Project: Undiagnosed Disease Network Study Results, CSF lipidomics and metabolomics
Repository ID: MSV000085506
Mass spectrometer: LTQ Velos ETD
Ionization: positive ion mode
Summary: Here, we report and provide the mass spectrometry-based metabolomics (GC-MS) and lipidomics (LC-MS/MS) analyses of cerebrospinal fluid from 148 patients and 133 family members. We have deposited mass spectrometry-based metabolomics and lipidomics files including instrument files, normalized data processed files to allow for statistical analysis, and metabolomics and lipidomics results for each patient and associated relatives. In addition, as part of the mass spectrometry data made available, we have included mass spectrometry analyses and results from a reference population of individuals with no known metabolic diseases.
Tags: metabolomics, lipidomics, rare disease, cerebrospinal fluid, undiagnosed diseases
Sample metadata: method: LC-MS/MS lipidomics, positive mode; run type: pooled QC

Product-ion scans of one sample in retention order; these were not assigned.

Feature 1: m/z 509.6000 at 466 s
m/z              интенсивность
133.1364         214
149.0696         276
150.0828         287
162.0980         1082
163.1229         1272
164.1593         327
190.1053         530
191.0973         3696
192.0840         3930
193.0855         1169
209.0941         6952
210.0903         7499
211.1100         437
327.2094         247
449.1458         205
451.1947         260
453.0997         439
491.5835         9999

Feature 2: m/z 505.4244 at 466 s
m/z              интенсивность
130.0658         1167
132.0957         1747
146.1114         1790
159.0911         3217
160.0977         4526
188.0704         9999
189.0766         8128
205.1486         6741
206.1031         5741
237.1736         1041
246.1314         814
278.8515         1186
296.8640         1723
346.0439         936
369.3066         1421
371.1594         2213
375.1696         1267
376.1740         2205
378.8021         843
385.1784         2406
400.9859         2048
411.2063         2704
415.3461         4575
432.2367         2179
445.2727         1041
461.5227         1615
476.5392         2145
494.5493         1014

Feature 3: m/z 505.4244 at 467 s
m/z              интенсивность
206.0271         496
411.2760         604
420.7730         254
445.2846         507
447.2539         9999
449.2155         314
459.7485         365
461.5292         240
469.3130         307
476.5676         481
487.2879         1870
488.2620         2566

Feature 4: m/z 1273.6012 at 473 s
m/z              интенсивность
183.9512         202
337.0200         405
393.0862         1089
455.4140         213
469.1121         413
525.1812         2505
581.2426         9999
637.3055         2524

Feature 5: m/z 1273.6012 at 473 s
m/z              интенсивность
469.1115         235
525.1341         1258
581.2144         3816
637.2717         9999
637.9427         247

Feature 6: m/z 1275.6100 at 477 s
m/z              интенсивность
469.0689         332
470.1872         318
525.2249         1147
526.2115         1199
527.2678         445
581.2168         2566
582.2261         3884
583.2302         1964
637.3313         6435
638.2994         9999
639.2986         5595

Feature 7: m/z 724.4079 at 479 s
m/z              интенсивность
192.8656         536
267.1721         464
289.3438         1012
290.9900         620
294.2740         881
390.2525         1847
404.2600         420
422.6960         601
450.3638         992
451.1969         436
475.4874         434
482.9312         643
536.1353         958
576.3005         1242
637.3527         2164
638.2934         9999
638.9922         990
646.6223         1755
650.3779         507
666.6461         1533
667.2514         657
668.5280         780
675.5966         5473
677.5524         1042
690.4488         1949
694.8014         1849
706.4506         3244
707.3937         475

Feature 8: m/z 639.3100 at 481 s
m/z              интенсивность
337.0234         462
338.0265         503
339.0284         375
393.0864         615
394.0896         1107
395.0915         1000
470.1183         310
471.1243         408
525.1729         365
526.1839         1700
527.1861         3813
582.2456         2446
583.2485         9999
639.3108         1113

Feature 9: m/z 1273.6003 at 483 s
m/z              интенсивность
337.0248         542
393.0847         887
469.1243         336
525.1793         3056
581.2426         9999
637.3054         2600

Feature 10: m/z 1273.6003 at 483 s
m/z              интенсивность
469.1222         249
525.1871         1262
581.2645         3759
637.2916         9999

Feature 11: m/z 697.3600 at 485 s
m/z              интенсивность
118.0264         613
122.1364         611
123.9742         668
132.1437         584
164.0344         721
186.9227         636
192.2292         619
306.6689         680
335.8887         614
378.9752         573
438.5173         726
455.6586         726
469.0894         1333
525.1681         1030
581.2510         1617
636.2195         620
659.2872         9999
660.2922         1943
667.2889         660
672.7551         725

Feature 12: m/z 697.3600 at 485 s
m/z              интенсивность
625.9370         844
637.2872         9999
638.2799         1315
654.0947         202
659.2710         2047
660.3570         766
688.2371         699
688.9026         514
697.3700         342

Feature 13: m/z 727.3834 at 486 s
m/z              интенсивность
181.0268         208
283.1111         236
313.1198         662
369.1823         3877
370.1854         339
469.0889         267
557.2074         2137
558.2109         316
613.2686         8080
614.2712         1383
659.2886         1102
669.3309         9999
670.3363         2160
727.3872         388

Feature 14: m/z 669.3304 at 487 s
m/z              интенсивность
181.0263         1965
189.0314         335
227.0473         329
245.0942         842
283.1099         1290
313.1204         3117
314.1241         335
339.1729         316
353.1885         293
369.1830         9999
370.1864         1354
383.1986         350
501.1447         396
557.2078         5190
558.2103         1029
613.2700         8837
614.2737         2059
669.3327         4001

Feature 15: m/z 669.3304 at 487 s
m/z              интенсивность
369.2475         1216
557.2220         1243
613.3104         9999

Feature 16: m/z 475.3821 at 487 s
m/z              интенсивность
133.0840         418
134.0902         309
149.0790         233
150.0852         260
162.1105         2442
163.1167         4499
190.0834         746
191.0895         9267
191.1101         247
192.0956         9999
208.1160         545
209.1221         6230
428.3722         326
429.3777         627

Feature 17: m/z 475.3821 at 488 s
m/z              интенсивность
162.0980         357
163.1226         610
190.1329         323
191.0957         2420
192.0956         2368
208.1362         933
209.1073         9999
428.3828         882
429.3853         1466
456.3857         1936
457.3691         3379

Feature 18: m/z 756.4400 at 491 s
m/z              интенсивность
102.0674         358
117.0902         381
122.9317         283
129.8412         342
133.0858         2416
134.0881         336
177.1122         781
179.9375         303
186.8664         350
355.8436         302
369.1830         1492
557.2088         698
613.2691         4233
669.3315         9999
674.7834         366
756.4337         2176

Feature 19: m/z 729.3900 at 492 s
m/z              интенсивность
91.0161          460
180.8170         471
203.1541         445
266.0280         505
313.1237         654
314.1209         529
350.6780         480
369.1826         3755
370.1866         3625
371.1878         951
445.2285         511
445.2705         424
453.1891         474
453.8543         559
530.6868         521
557.2040         1177
558.2117         2612
559.2107         649
613.2668         2624
614.2715         8832
615.2774         5927
669.3365         1158
670.3336         9999
671.3383         7182
675.8908         485

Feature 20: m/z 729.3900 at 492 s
m/z              интенсивность
669.3400         1554
670.3361         9999
671.3219         1966

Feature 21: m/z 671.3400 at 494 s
m/z              интенсивность
181.0259         2754
182.0293         621
183.0305         288
189.0304         414
227.0466         333
245.0937         780
246.0968         514
283.1091         957
284.1125         1106
285.1140         286
313.1196         2883
314.1231         2405
315.1254         900
339.1716         247
354.1893         306
369.1822         7143
370.1855         9662
371.1880         4326
384.2011         348
502.1479         325
503.1460         260
557.2075         1191
558.2094         5551
559.2113         4724
613.2662         1016
614.2716         9159
615.2750         9999
671.3381         5668

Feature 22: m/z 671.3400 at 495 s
m/z              интенсивность
369.1509         436
370.1460         622
371.1573         238
558.1897         643
559.1849         439
613.5815         1741
614.3766         9999
615.1951         6547

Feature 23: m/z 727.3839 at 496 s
m/z              интенсивность
118.9947         349
138.8749         465
141.0967         441
173.8811         454
250.2542         392
276.3343         514
313.1251         500
320.9126         470
347.8140         427
369.1817         3347
557.2072         2536
566.8935         432
613.2685         8280
669.3316         9999
679.6014         596

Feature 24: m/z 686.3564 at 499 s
m/z              интенсивность
468.0630         1885
469.1825         244
473.3824         258
571.3110         213
572.3992         244
626.3371         311
668.3258         482
669.2850         9999

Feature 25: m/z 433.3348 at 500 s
m/z              интенсивность
133.0843         276
133.1083         607
134.0904         413
136.1060         392
162.1107         1931
163.0951         435
163.1169         6650
164.1009         457
190.1056         383
191.1120         923
192.0959         426
204.0992         547
205.1054         9999
206.1113         9608
223.1381         6664
372.3095         651
373.3153         2358
414.3206         273
415.3299         378

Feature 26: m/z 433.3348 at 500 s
m/z              интенсивность
163.1769         250
205.1907         1471
206.1711         1313
223.1860         9999
372.3340         599
373.3596         1603
400.3657         2223
401.3260         6469
414.4164         1073
415.3952         1736

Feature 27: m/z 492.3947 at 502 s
m/z              интенсивность
191.0867         1148
192.0780         671
200.1218         944
223.0201         1318
225.2841         691
251.2232         847
337.1273         695
337.8416         844
362.3632         674
375.4253         641
388.1217         716
419.2061         698
432.2178         4119
433.2531         5818
434.3592         9999
435.1061         1205
436.2212         635
447.2998         3719
456.3713         739
461.1410         687
464.0389         1237
464.6518         5228
471.9450         726
474.5622         5260
475.4480         6403
476.2172         1450
477.9618         1310
483.0054         1245

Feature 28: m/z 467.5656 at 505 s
m/z              интенсивность
120.0610         1671
121.0680         2235
167.1059         9999
168.0477         394
449.5521         3523

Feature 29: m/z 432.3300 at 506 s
m/z              интенсивность
120.0483         477
133.0612         414
162.1197         212
166.0665         2130
204.0653         816
205.1021         1794
222.0737         9999
371.2788         306
372.2791         1666
399.2877         1077
400.2730         6669
413.3205         530
414.3513         2761
415.1993         548

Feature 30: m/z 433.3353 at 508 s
m/z              интенсивность
133.1080         984
134.0907         275
136.1059         230
162.1105         1083
163.0927         367
163.1165         4106
164.1003         309
164.1208         2287
191.1113         701
192.0959         384
192.1153         430
204.0987         464
205.1048         6352
206.1102         9999
207.1151         4135
223.1378         2934
224.1424         3313
373.3130         901
374.3181         2071
415.3238         333
416.3340         487

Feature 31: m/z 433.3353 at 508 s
m/z              интенсивность
133.0386         1107
163.0883         234
205.0723         1445
206.0685         2070
207.0663         989
223.1306         7450
224.0851         9999
373.2789         1184
374.2988         2440
400.3495         259
401.2957         4148
402.2597         9672
414.3514         317
415.4296         3884
416.3702         3095

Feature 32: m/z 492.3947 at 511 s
m/z              интенсивность
192.1505         899
353.3879         1211
359.2903         1611
381.1709         1094
407.0421         4226
408.1951         1014
410.9779         1383
418.6663         1024
429.2255         1849
431.4612         1758
432.2441         4467
433.1584         5837
434.1617         4768
435.1934         2264
437.4399         1063
439.4071         1949
446.2513         1489
447.3651         7628
448.7203         1260
449.4821         926
456.3619         3296
457.1935         3045
463.0721         1417
473.3071         2002
474.3564         6202
475.1851         9999
476.1654         2493
483.5078         6232

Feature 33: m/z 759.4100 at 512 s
m/z              интенсивность
133.0858         262
184.0729         310
189.0304         201
241.0622         642
245.0935         1068
283.2632         1568
284.2667         1074
301.1557         274
371.1973         464
401.2085         9999
645.2939         218
701.3577         3603

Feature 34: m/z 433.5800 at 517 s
m/z              интенсивность
120.0723         346
133.0722         3803
166.0656         1410
167.0499         726
223.1704         368
415.5046         9999
416.1920         291

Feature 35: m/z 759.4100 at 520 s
m/z              интенсивность
133.0861         1239
177.1123         352
184.0735         460
241.0610         442
245.0948         671
281.0498         236
283.2630         9999
284.2663         2712
315.1383         230
371.1967         378
401.2085         6630
499.1731         228
608.9352         272
701.3578         2634

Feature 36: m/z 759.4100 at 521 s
m/z              интенсивность
283.2385         848
674.3648         266
699.5571         337
701.3837         9999
741.5365         2430
742.6492         1243

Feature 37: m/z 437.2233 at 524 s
m/z              интенсивность
133.0829         370
325.0985         3545
380.1861         297
381.1609         9999

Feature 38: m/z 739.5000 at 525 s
m/z              интенсивность
170.0559         317
219.1742         1393
303.1658         380
388.2217         60
521.3329         1554
548.2724         151
549.2753         80
721.4849         73
739.4985         9999

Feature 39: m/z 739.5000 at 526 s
m/z              интенсивность
170.0621         331
203.2126         312
219.1738         3881
220.2766         420
303.1265         1788
388.1587         228
521.3463         9999
522.3483         2558
548.3010         435
549.3333         331
654.3362         336
655.3396         787
679.3157         312
680.4344         210
681.5129         504
682.4694         644
683.4536         279
695.5562         236
703.3879         222
721.4762         1181
722.6066         468

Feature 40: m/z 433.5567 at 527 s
m/z              интенсивность
114.0661         386
133.0830         9999
133.1063         302

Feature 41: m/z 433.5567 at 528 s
m/z              интенсивность
114.0561         462
133.0442         9999

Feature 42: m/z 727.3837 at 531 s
m/z              интенсивность
383.1251         337
427.3074         794
536.1458         331
615.3228         618
629.2651         376
638.3361         680
640.4835         461
641.7570         463
642.3791         633
656.3148         639
657.2836         413
664.0438         522
667.4243         1720
668.3192         663
669.4252         9999
670.4396         469
671.4829         811
688.7522         768
690.7742         915
691.4487         1231
696.3649         785
698.6757         495
704.8269         1053
708.4855         618
709.5199         950
710.4669         858
720.8496         633
727.3887         6161

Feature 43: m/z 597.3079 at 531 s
m/z              интенсивность
219.2643         2179
276.2820         702
281.2129         1969
339.6685         815
367.1478         748
387.2245         1208
391.3768         1519
438.3620         1273
455.2180         2880
477.5687         828
490.4087         753
502.6513         1289
507.2960         2478
512.6887         775
521.4863         993
534.1696         859
537.3804         6560
538.1929         769
539.3939         2631
541.3672         1190
553.1345         1334
554.1780         997
560.4894         1744
561.3689         3317
565.6265         1014
578.4031         4193
579.4107         9999
580.4617         3420

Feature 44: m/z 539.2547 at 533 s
m/z              интенсивность
131.0794         481
159.0610         4487
174.9883         1600
231.0627         3271
253.0896         1769
287.1542         277
483.1996         9999
483.8310         224

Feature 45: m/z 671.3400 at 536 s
m/z              интенсивность
181.0260         2168
182.0290         533
183.0309         275
189.0309         283
245.0940         442
246.0964         382
283.1088         760
284.1128         725
285.1158         336
313.1198         1937
314.1233         2130
315.1257         906
340.1751         293
369.1822         4772
370.1857         6967
371.1884         4924
384.1990         258
502.1471         260
503.1511         249
557.2072         596
558.2098         3418
559.2120         4807
613.2673         295
614.2720         4829
615.2752         9999
671.3372         6049

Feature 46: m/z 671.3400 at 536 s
m/z              интенсивность
283.2296         380
284.2138         253
369.1204         297
370.1465         471
371.1082         328
558.2151         437
559.1970         619
613.4146         862
614.3009         6074
615.2054         9999
653.4495         669
654.4259         1283

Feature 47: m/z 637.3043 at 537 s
m/z              интенсивность
337.0236         730
353.1877         1289
393.0863         1727
469.1172         451
525.1787         3894
581.2404         9999

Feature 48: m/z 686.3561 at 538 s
m/z              интенсивность
125.9654         748
133.0859         3751
177.1222         648
184.0719         756
198.9270         723
255.2324         2171
301.2111         2094
332.4085         1942
350.3385         837
414.4218         826
471.0797         778
490.0060         799
496.2803         9999
503.3695         5318
627.3604         2089
668.4284         1091

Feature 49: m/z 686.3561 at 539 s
m/z              интенсивность
255.3049         276
299.3497         260
343.2953         362
430.9892         565
458.4566         244
459.3169         545
467.4271         236
496.2267         1532
566.5127         222
570.0629         288
571.4008         295
581.6623         229
585.9217         231
599.0543         517
601.1946         1943
601.9859         373
609.4222         409
623.3668         266
625.9600         1219
627.3394         2384
628.3336         1352
629.2909         620
648.5231         279
650.5767         455
651.5131         247
657.2231         273
668.4236         2041
669.4728         9999

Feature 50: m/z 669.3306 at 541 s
m/z              интенсивность
181.0259         1769
189.0309         300
195.0419         775
227.0470         275
245.0936         795
283.1090         1135
313.1198         3232
339.1720         306
353.1868         240
369.1824         9999
383.1972         352
501.1439         474
557.2064         5854
613.2685         9125
669.3301         3784

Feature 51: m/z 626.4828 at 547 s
m/z              интенсивность
283.2276         2976
415.3805         215
609.3766         9999
